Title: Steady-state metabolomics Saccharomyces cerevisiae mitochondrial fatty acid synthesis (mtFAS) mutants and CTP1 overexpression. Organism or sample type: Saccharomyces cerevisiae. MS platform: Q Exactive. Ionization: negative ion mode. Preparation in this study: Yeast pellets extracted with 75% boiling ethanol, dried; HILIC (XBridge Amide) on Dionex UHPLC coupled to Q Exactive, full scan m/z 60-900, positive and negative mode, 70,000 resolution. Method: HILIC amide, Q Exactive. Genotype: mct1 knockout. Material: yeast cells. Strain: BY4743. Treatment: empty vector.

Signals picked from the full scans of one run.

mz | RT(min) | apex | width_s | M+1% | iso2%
179.883 | 1.09 | 1.2e7 | 1 | - | -
196.885 | 1.09 | 8.8e6 | 2 | - | -
260.839 | 1.09 | 3.6e6 | 1 | 12 | -
135.895 | 1.09 | 3.6e6 | 2 | 12 | 32
283.264 | 1.09 | 3.2e6 | 4 | - | -
128.036 | 1.09 | 2.8e6 | 7 | 6 | -
261.835 | 1.09 | 2.7e6 | 1 | - | -
136.892 | 1.09 | 9.7e6 | 2 | - | -
98.025 | 1.09 | 3.7e6 | 3 | - | -
234.820 | 1.09 | 3.1e6 | 1 | - | -
138.971 | 1.09 | 2.9e6 | 1 | - | -
82.030 | 1.11 | 5.0e6 | 1 | - | -
82.041 | 1.11 | 3.6e6 | 1 | - | -
117.021 | 1.11 | 2.7e6 | 1 | - | -
83.025 | 1.13 | 1.6e7 | 1 | - | -
82.041 | 1.13 | 3.9e6 | 1 | - | -
234.820 | 1.14 | 4.6e6 | 2 | - | -
175.063 | 1.15 | 8.6e6 | 2 | - | -
155.037 | 1.15 | 8.5e6 | 2 | - | -
173.047 | 1.15 | 7.6e6 | 2 | - | -
196.063 | 1.15 | 7.1e6 | 2 | - | -
169.052 | 1.15 | 6.8e6 | 2 | - | -
115.030 | 1.15 | 6.5e6 | 2 | - | -
212.094 | 1.15 | 6.0e6 | 2 | - | -
237.089 | 1.15 | 5.6e6 | 2 | - | -
158.047 | 1.15 | 4.5e6 | 2 | - | -
134.073 | 1.15 | 4.1e6 | 2 | - | -
147.031 | 1.15 | 4.0e6 | 2 | - | -
141.021 | 1.15 | 3.3e6 | 1 | - | -
224.094 | 1.15 | 3.1e6 | 2 | - | -
188.058 | 1.15 | 3.0e6 | 2 | - | -
170.073 | 1.15 | 2.8e6 | 2 | - | -
144.057 | 1.15 | 1.8e7 | 2 | - | -
133.052 | 1.15 | 1.8e7 | 2 | - | -
90.010 | 1.15 | 1.7e7 | 1 | - | -
148.052 | 1.15 | 1.7e7 | 2 | - | -
116.026 | 1.15 | 1.6e7 | 2 | 7 | -
147.068 | 1.15 | 1.6e7 | 2 | - | -
163.063 | 1.15 | 1.4e7 | 2 | - | -
136.052 | 1.15 | 1.3e7 | 2 | - | -
96.960 | 1.15 | 1.3e7 | 12 | - | -
122.036 | 1.15 | 1.2e7 | 2 | - | -
89.015 | 1.15 | 1.2e7 | 1 | - | -
172.063 | 1.15 | 1.1e7 | 2 | - | -
183.068 | 1.15 | 1.0e7 | 2 | - | -
156.057 | 1.15 | 1.0e7 | 2 | 10 | 24
213.089 | 1.15 | 9.2e6 | 2 | - | -
142.041 | 1.15 | 9.0e6 | 2 | - | -
146.036 | 1.15 | 8.8e6 | 2 | - | -
225.089 | 1.15 | 8.5e6 | 2 | - | -
210.079 | 1.15 | 8.5e6 | 2 | - | -
184.063 | 1.15 | 8.2e6 | 2 | - | -
82.030 | 1.15 | 7.9e6 | 2 | - | -
82.041 | 1.15 | 7.4e6 | 1 | - | -
143.037 | 1.15 | 5.7e6 | 2 | - | -
158.073 | 1.15 | 5.6e6 | 2 | - | -
214.073 | 1.15 | 4.9e6 | 2 | - | -
182.047 | 1.15 | 4.8e6 | 2 | - | -
117.021 | 1.15 | 4.6e6 | 2 | - | -
108.021 | 1.15 | 4.0e6 | 1 | - | -
174.067 | 1.15 | 4.0e6 | 2 | - | -
172.052 | 1.15 | 3.9e6 | 2 | - | -
181.052 | 1.15 | 3.5e6 | 2 | - | -
190.074 | 1.15 | 3.3e6 | 2 | - | -
199.063 | 1.15 | 3.3e6 | 2 | - | -
223.074 | 1.15 | 3.2e6 | 2 | - | -
104.026 | 1.15 | 3.1e6 | 2 | - | -
203.094 | 1.15 | 2.9e6 | 2 | - | -
134.895 | 1.17 | 1.7e7 | 1 | - | -
82.030 | 1.17 | 5.4e6 | 1 | - | -
150.067 | 1.19 | 9.5e6 | 2 | - | -
82.030 | 1.19 | 6.0e6 | 1 | - | -
210.079 | 1.19 | 1.3e7 | 1 | 10 | 9
195.068 | 1.19 | 4.0e6 | 1 | - | -
197.083 | 1.19 | 4.0e6 | 2 | - | -
135.057 | 1.19 | 3.8e6 | 2 | - | -
203.094 | 1.19 | 3.5e6 | 2 | - | -
146.056 | 1.19 | 3.3e6 | 1 | - | -
208.063 | 1.19 | 3.1e6 | 2 | - | -
134.895 | 1.20 | 1.7e7 | 2 | - | -
237.089 | 1.20 | 1.2e7 | 2 | - | -
252.100 | 1.20 | 7.5e6 | 2 | - | -
211.074 | 1.20 | 7.5e6 | 1 | 15 | -
264.100 | 1.20 | 5.4e6 | 1 | - | -
255.100 | 1.20 | 4.8e6 | 2 | - | -
141.021 | 1.20 | 4.3e6 | 2 | - | -
222.078 | 1.20 | 4.3e6 | 2 | - | -
199.074 | 1.20 | 4.1e6 | 2 | - | -
238.085 | 1.20 | 3.5e6 | 1 | - | -
276.100 | 1.20 | 3.2e6 | 2 | - | -
250.085 | 1.20 | 3.0e6 | 1 | - | -
282.111 | 1.20 | 2.9e6 | 1 | - | -
121.028 | 1.20 | 2.8e6 | 2 | - | -
145.016 | 1.20 | 2.7e6 | 1 | - | -
124.052 | 1.23 | 1.9e7 | 2 | 5 | -
116.026 | 1.23 | 1.9e7 | 2 | 6 | 3
172.063 | 1.23 | 1.8e7 | 2 | 9 | 28
92.026 | 1.23 | 1.6e7 | 2 | - | -
163.063 | 1.23 | 1.6e7 | 2 | 8 | -
136.052 | 1.23 | 1.4e7 | 2 | 8 | -
89.015 | 1.23 | 1.3e7 | 2 | - | -
184.063 | 1.23 | 1.2e7 | 2 | 11 | 18
146.036 | 1.23 | 1.2e7 | 2 | - | -
155.037 | 1.23 | 1.1e7 | 2 | 8 | -
196.063 | 1.23 | 1.1e7 | 3 | - | -
185.083 | 1.23 | 9.4e6 | 3 | 13 | -
173.047 | 1.23 | 9.4e6 | 2 | - | -
169.052 | 1.23 | 9.2e6 | 2 | - | -
142.041 | 1.23 | 8.3e6 | 2 | - | -
177.078 | 1.23 | 7.7e6 | 2 | - | -
82.041 | 1.23 | 7.6e6 | 3 | - | -
121.041 | 1.23 | 7.3e6 | 2 | - | -
82.030 | 1.23 | 7.2e6 | 2 | - | -
149.047 | 1.23 | 7.2e6 | 2 | - | -
202.074 | 1.23 | 7.1e6 | 2 | - | -
143.036 | 1.23 | 7.0e6 | 2 | - | -
108.057 | 1.23 | 6.4e6 | 8 | - | -
158.047 | 1.23 | 6.2e6 | 2 | - | -
159.031 | 1.23 | 6.2e6 | 2 | - | -
147.031 | 1.23 | 6.1e6 | 2 | - | -
120.021 | 1.23 | 6.1e6 | 2 | - | -
170.047 | 1.23 | 5.9e6 | 1 | - | -
81.046 | 1.23 | 4.9e6 | 2 | - | -
141.021 | 1.23 | 4.8e6 | 1 | - | -
190.073 | 1.23 | 4.6e6 | 1 | - | -
205.073 | 1.23 | 4.3e6 | 2 | - | -
104.026 | 1.23 | 4.3e6 | 2 | - | -
144.044 | 1.23 | 3.5e6 | 1 | - | -
144.020 | 1.23 | 3.1e6 | 2 | - | -
129.034 | 1.23 | 2.8e6 | 2 | - | -
146.047 | 1.23 | 2.7e6 | 2 | - | -
225.089 | 1.24 | 1.4e7 | 1 | 13 | -
213.089 | 1.24 | 1.4e7 | 2 | 10 | 14
237.089 | 1.24 | 1.4e7 | 1 | 11 | -
210.078 | 1.24 | 1.2e7 | 2 | - | -
200.094 | 1.24 | 9.6e6 | 3 | - | -
252.100 | 1.24 | 8.7e6 | 2 | 10 | -
211.074 | 1.24 | 7.8e6 | 2 | - | -
182.047 | 1.24 | 7.6e6 | 1 | - | -
239.105 | 1.24 | 6.8e6 | 1 | 15 | -
223.074 | 1.24 | 5.9e6 | 3 | - | -
228.089 | 1.24 | 5.6e6 | 3 | - | -
201.078 | 1.24 | 5.4e6 | 2 | - | -
227.105 | 1.24 | 5.3e6 | 3 | - | -
181.052 | 1.24 | 4.9e6 | 2 | - | -
200.058 | 1.24 | 4.8e6 | 2 | - | -
243.100 | 1.24 | 4.7e6 | 2 | - | -
251.105 | 1.24 | 4.6e6 | 1 | - | -
264.100 | 1.24 | 4.4e6 | 2 | - | -
255.100 | 1.24 | 4.3e6 | 1 | - | -
226.073 | 1.24 | 4.3e6 | 1 | - | -
266.116 | 1.24 | 4.1e6 | 3 | - | -
238.085 | 1.24 | 4.1e6 | 1 | - | -
185.047 | 1.24 | 4.0e6 | 2 | - | -
278.116 | 1.24 | 3.8e6 | 1 | - | -
241.084 | 1.24 | 3.8e6 | 3 | - | -
222.078 | 1.24 | 3.8e6 | 3 | - | -
204.089 | 1.24 | 3.8e6 | 2 | - | -
249.089 | 1.24 | 3.7e6 | 1 | - | -
240.089 | 1.24 | 3.7e6 | 2 | - | -
172.071 | 1.24 | 3.5e6 | 2 | - | -
212.058 | 1.24 | 3.5e6 | 3 | - | -
229.084 | 1.24 | 3.4e6 | 3 | - | -
250.084 | 1.24 | 3.4e6 | 2 | - | -
305.127 | 1.24 | 3.3e6 | 2 | - | -
282.111 | 1.24 | 3.1e6 | 2 | - | -
187.074 | 1.24 | 3.1e6 | 2 | - | -
235.074 | 1.24 | 2.8e6 | 3 | - | -
253.084 | 1.24 | 2.8e6 | 2 | - | -
134.895 | 1.24 | 1.5e7 | 2 | - | -
136.892 | 1.26 | 3.8e6 | 2 | - | -
146.036 | 1.29 | 1.6e7 | 3 | - | -
122.036 | 1.29 | 1.5e7 | 7 | - | -
213.089 | 1.29 | 1.5e7 | 7 | - | -
89.015 | 1.29 | 1.4e7 | 3 | 8 | -
155.037 | 1.29 | 1.4e7 | 1 | - | -
136.052 | 1.29 | 1.4e7 | 7 | - | -
183.068 | 1.29 | 1.4e7 | 3 | - | -
156.057 | 1.29 | 1.3e7 | 3 | - | -
175.063 | 1.29 | 1.3e7 | 7 | - | -
184.063 | 1.29 | 1.3e7 | 6 | - | -
210.079 | 1.29 | 1.3e7 | 3 | - | -
196.063 | 1.29 | 1.2e7 | 6 | - | -
173.047 | 1.29 | 1.2e7 | 3 | - | -
93.010 | 1.29 | 1.1e7 | 6 | - | -
169.052 | 1.29 | 1.1e7 | 6 | - | -
187.063 | 1.29 | 9.9e6 | 3 | - | -
162.067 | 1.29 | 9.6e6 | 7 | 10 | -
158.047 | 1.29 | 9.4e6 | 1 | - | -
119.025 | 1.29 | 9.3e6 | 7 | - | -
182.047 | 1.29 | 8.6e6 | 1 | - | -
143.036 | 1.29 | 8.4e6 | 1 | - | -
214.073 | 1.29 | 8.2e6 | 3 | - | -
211.074 | 1.29 | 8.0e6 | 3 | - | -
147.031 | 1.29 | 7.9e6 | 6 | - | -
82.030 | 1.29 | 7.5e6 | 2 | - | -
159.031 | 1.29 | 7.3e6 | 1 | - | -
107.038 | 1.29 | 6.4e6 | 1 | - | -
223.074 | 1.29 | 6.3e6 | 1 | - | -
141.021 | 1.29 | 6.1e6 | 3 | - | -
216.089 | 1.29 | 6.1e6 | 7 | - | -
158.036 | 1.29 | 5.9e6 | 3 | - | -
181.052 | 1.29 | 5.5e6 | 3 | - | -
264.100 | 1.29 | 5.5e6 | 6 | - | -
199.063 | 1.29 | 5.2e6 | 3 | - | -
251.105 | 1.29 | 5.2e6 | 7 | - | -
200.058 | 1.29 | 5.1e6 | 3 | - | -
195.068 | 1.29 | 5.1e6 | 6 | - | -
104.026 | 1.29 | 5.0e6 | 1 | - | -
108.021 | 1.29 | 4.9e6 | 4 | - | -
199.074 | 1.29 | 4.7e6 | 3 | - | -
172.052 | 1.29 | 4.7e6 | 6 | - | -
144.021 | 1.29 | 4.3e6 | 3 | - | -
134.060 | 1.29 | 4.3e6 | 3 | - | -
144.044 | 1.29 | 4.2e6 | 3 | - | -
226.073 | 1.29 | 4.1e6 | 3 | - | -
185.047 | 1.29 | 4.0e6 | 7 | - | -
187.074 | 1.29 | 4.0e6 | 3 | - | -
243.100 | 1.29 | 3.9e6 | 6 | - | -
212.058 | 1.29 | 3.8e6 | 6 | - | -
235.074 | 1.29 | 3.5e6 | 1 | - | -
197.058 | 1.29 | 3.2e6 | 3 | - | -
230.105 | 1.29 | 3.2e6 | 7 | - | -
154.041 | 1.29 | 3.1e6 | 3 | - | -
165.078 | 1.29 | 2.9e6 | 10 | - | -
240.100 | 1.29 | 2.9e6 | 3 | - | -
111.020 | 1.29 | 2.8e6 | 1 | - | -
102.010 | 1.29 | 2.8e6 | 3 | - | -
119.037 | 1.29 | 2.7e6 | 3 | - | -
82.041 | 1.30 | 7.0e6 | 2 | - | -
222.078 | 1.30 | 4.1e6 | 6 | - | -
214.110 | 1.30 | 3.1e6 | 3 | - | -
237.089 | 1.31 | 1.1e7 | 5 | - | -
252.100 | 1.31 | 8.9e6 | 6 | - | -
201.089 | 1.31 | 3.4e6 | 3 | - | -
278.116 | 1.31 | 3.3e6 | 3 | - | -
305.127 | 1.31 | 2.8e6 | 6 | - | -
240.089 | 1.31 | 2.7e6 | 3 | - | -
120.021 | 1.32 | 9.1e6 | 4 | - | -
158.047 | 1.32 | 8.5e6 | 2 | - | -
170.047 | 1.32 | 7.7e6 | 2 | - | -
117.021 | 1.32 | 6.6e6 | 6 | - | -
146.056 | 1.32 | 5.2e6 | 3 | - | -
146.047 | 1.32 | 4.4e6 | 3 | - | -
160.063 | 1.32 | 4.3e6 | 3 | - | -
174.042 | 1.32 | 2.9e6 | 3 | - | -
119.045 | 1.32 | 2.9e6 | 3 | - | -
186.042 | 1.32 | 2.8e6 | 3 | - | -
156.032 | 1.32 | 2.8e6 | 2 | - | -
130.029 | 1.32 | 2.7e6 | 2 | - | -
135.068 | 1.32 | 4.0e6 | 7 | - | -
229.084 | 1.32 | 3.7e6 | 6 | - | -
136.892 | 1.33 | 5.7e6 | 5 | - | -
82.041 | 1.34 | 8.2e6 | 2 | - | -
82.030 | 1.34 | 7.2e6 | 3 | - | -
145.016 | 1.35 | 2.7e6 | 5 | - | -
118.005 | 1.36 | 3.8e6 | 3 | - | -
208.063 | 1.36 | 3.2e6 | 3 | - | -
124.015 | 1.36 | 3.1e6 | 1 | - | -
226.110 | 1.36 | 3.2e6 | 3 | - | -
241.121 | 1.36 | 2.9e6 | 6 | - | -
215.105 | 1.36 | 2.7e6 | 3 | - | -
267.100 | 1.37 | 2.9e6 | 5 | - | -
225.089 | 1.37 | 1.4e7 | 6 | - | -
212.094 | 1.37 | 9.3e6 | 7 | - | -
85.004 | 1.37 | 6.0e6 | 61 | - | -
224.094 | 1.37 | 5.5e6 | 7 | - | -
249.089 | 1.37 | 4.2e6 | 7 | - | -
241.084 | 1.37 | 3.9e6 | 7 | - | -
238.085 | 1.37 | 3.6e6 | 6 | - | -
148.063 | 1.37 | 3.4e6 | 7 | - | -
279.111 | 1.37 | 3.0e6 | 3 | - | -
250.084 | 1.37 | 2.9e6 | 6 | - | -
144.965 | 1.38 | 1.6e7 | 1 | - | -
134.895 | 1.38 | 1.3e7 | 1 | - | -
188.094 | 1.38 | 5.7e6 | 4 | - | -
239.067 | 1.40 | 1.0e7 | 4 | 9 | -
150.067 | 1.41 | 1.3e7 | 6 | - | -
146.073 | 1.41 | 1.3e7 | 6 | - | -
107.025 | 1.41 | 1.2e7 | 1 | 6 | -
96.057 | 1.41 | 8.9e6 | 2 | - | -
82.041 | 1.41 | 8.7e6 | 2 | - | -
82.030 | 1.41 | 8.6e6 | 1 | - | -
182.047 | 1.41 | 7.5e6 | 1 | - | -
158.072 | 1.41 | 6.3e6 | 6 | - | -
81.046 | 1.41 | 6.2e6 | 2 | - | -
119.062 | 1.41 | 5.8e6 | 9 | - | -
108.057 | 1.41 | 5.8e6 | 9 | - | -
107.038 | 1.41 | 5.4e6 | 1 | - | -
108.021 | 1.41 | 4.9e6 | 1 | - | -
138.067 | 1.41 | 4.4e6 | 10 | - | -
79.030 | 1.41 | 3.4e6 | 2 | - | -
106.037 | 1.41 | 3.3e6 | 1 | - | -
137.036 | 1.41 | 3.1e6 | 11 | - | -
97.041 | 1.41 | 2.8e6 | 2 | - | -
129.034 | 1.41 | 2.8e6 | 1 | - | -
293.179 | 1.44 | 1.7e7 | 6 | - | -
307.195 | 1.45 | 4.9e6 | 5 | - | -
337.205 | 1.45 | 3.4e6 | 6 | 22 | -
323.190 | 1.45 | 3.0e6 | 5 | - | -
228.043 | 1.46 | 3.9e6 | 2 | - | -
150.031 | 1.46 | 3.8e6 | 3 | - | -
124.015 | 1.46 | 3.3e6 | 2 | - | -
144.057 | 1.47 | 1.9e7 | 2 | 9 | 23
147.068 | 1.47 | 1.9e7 | 1 | 8 | -
225.089 | 1.47 | 1.7e7 | 1 | 11 | -
213.089 | 1.47 | 1.7e7 | 1 | 14 | -
148.052 | 1.47 | 1.7e7 | 2 | 11 | -
92.026 | 1.47 | 1.7e7 | 2 | - | -
198.078 | 1.47 | 1.7e7 | 1 | 11 | -
122.036 | 1.47 | 1.6e7 | 1 | 6 | -
146.036 | 1.47 | 1.6e7 | 1 | - | -
163.063 | 1.47 | 1.5e7 | 1 | - | -
155.037 | 1.47 | 1.3e7 | 1 | 12 | -
89.015 | 1.47 | 1.3e7 | 1 | - | -
184.063 | 1.47 | 1.3e7 | 1 | 10 | -
175.063 | 1.47 | 1.2e7 | 1 | 9 | -
183.068 | 1.47 | 1.2e7 | 1 | 12 | 16
169.052 | 1.47 | 1.2e7 | 1 | - | -
210.078 | 1.47 | 1.2e7 | 1 | 11 | 9
156.057 | 1.47 | 1.1e7 | 1 | - | -
237.089 | 1.47 | 1.1e7 | 1 | 13 | -
173.083 | 1.47 | 1.1e7 | 2 | 12 | -
196.063 | 1.47 | 1.1e7 | 1 | - | -
107.025 | 1.47 | 1.1e7 | 2 | - | -
173.047 | 1.47 | 1.0e7 | 1 | - | -
142.041 | 1.47 | 9.7e6 | 1 | 8 | -
120.021 | 1.47 | 9.5e6 | 1 | - | -
187.063 | 1.47 | 9.5e6 | 1 | 12 | -
161.047 | 1.47 | 8.9e6 | 1 | - | -
211.074 | 1.47 | 8.8e6 | 1 | 12 | 28
147.031 | 1.47 | 8.7e6 | 1 | - | -
182.047 | 1.47 | 8.5e6 | 1 | 11 | 14
143.036 | 1.47 | 8.5e6 | 1 | - | -
160.052 | 1.47 | 8.4e6 | 1 | 9 | -
189.078 | 1.47 | 8.3e6 | 1 | - | -
212.094 | 1.47 | 8.3e6 | 1 | - | -
252.100 | 1.47 | 8.1e6 | 1 | - | -
149.047 | 1.47 | 8.1e6 | 1 | - | -
82.041 | 1.47 | 8.1e6 | 2 | - | -
82.030 | 1.47 | 7.8e6 | 6 | - | -
158.047 | 1.47 | 7.7e6 | 1 | - | -
214.073 | 1.47 | 7.6e6 | 1 | - | -
159.031 | 1.47 | 7.3e6 | 1 | - | -
115.030 | 1.47 | 7.2e6 | 1 | - | -
202.073 | 1.47 | 7.1e6 | 1 | 12 | -
223.074 | 1.47 | 6.8e6 | 1 | - | -
239.105 | 1.47 | 6.7e6 | 1 | - | -
170.047 | 1.47 | 6.6e6 | 1 | - | -
174.078 | 1.47 | 6.3e6 | 1 | - | -
117.021 | 1.47 | 6.1e6 | 1 | - | -
158.036 | 1.47 | 6.1e6 | 1 | - | -
141.021 | 1.47 | 6.0e6 | 1 | - | -
227.105 | 1.47 | 5.9e6 | 2 | - | -
199.074 | 1.47 | 5.5e6 | 1 | - | -
216.089 | 1.47 | 5.5e6 | 1 | - | -
200.058 | 1.47 | 5.5e6 | 1 | - | -
188.058 | 1.47 | 5.4e6 | 1 | - | -
108.021 | 1.47 | 5.3e6 | 1 | - | -
181.052 | 1.47 | 5.2e6 | 1 | - | -
201.078 | 1.47 | 5.0e6 | 1 | - | -
264.100 | 1.47 | 4.9e6 | 1 | - | -
104.026 | 1.47 | 4.8e6 | 1 | - | -
228.089 | 1.47 | 4.7e6 | 1 | - | -
205.073 | 1.47 | 4.7e6 | 2 | - | -
224.094 | 1.47 | 4.7e6 | 1 | - | -
190.073 | 1.47 | 4.6e6 | 1 | - | -
195.068 | 1.47 | 4.6e6 | 1 | - | -
164.047 | 1.47 | 4.4e6 | 2 | - | -
243.100 | 1.47 | 4.4e6 | 1 | - | -
251.105 | 1.47 | 4.4e6 | 1 | - | -
162.079 | 1.47 | 4.2e6 | 1 | - | -
249.089 | 1.47 | 4.2e6 | 1 | - | -
132.021 | 1.47 | 4.2e6 | 1 | - | -
226.073 | 1.47 | 4.2e6 | 1 | - | -
185.047 | 1.47 | 4.1e6 | 1 | - | -
160.063 | 1.47 | 4.1e6 | 1 | - | -
199.063 | 1.47 | 4.0e6 | 1 | - | -
134.060 | 1.47 | 3.9e6 | 4 | - | -
187.074 | 1.47 | 3.9e6 | 1 | - | -
241.084 | 1.47 | 3.8e6 | 1 | - | -
146.047 | 1.47 | 3.7e6 | 1 | - | -
144.044 | 1.47 | 3.6e6 | 1 | - | -
255.100 | 1.47 | 3.6e6 | 1 | - | -
172.052 | 1.47 | 3.5e6 | 1 | - | -
197.083 | 1.47 | 3.5e6 | 2 | - | -
222.078 | 1.47 | 3.5e6 | 1 | - | -
201.089 | 1.47 | 3.5e6 | 1 | - | -
117.046 | 1.47 | 3.5e6 | 2 | - | -
135.031 | 1.47 | 3.4e6 | 1 | - | -
208.063 | 1.47 | 3.4e6 | 1 | - | -
238.084 | 1.47 | 3.4e6 | 1 | - | -
144.020 | 1.47 | 3.3e6 | 1 | - | -
133.060 | 1.47 | 3.2e6 | 4 | - | -
148.063 | 1.47 | 3.1e6 | 1 | - | -
170.073 | 1.47 | 3.1e6 | 1 | - | -
123.020 | 1.47 | 3.1e6 | 3 | - | -
197.058 | 1.47 | 3.0e6 | 2 | - | -
191.094 | 1.47 | 3.0e6 | 1 | - | -
227.069 | 1.47 | 3.0e6 | 1 | - | -
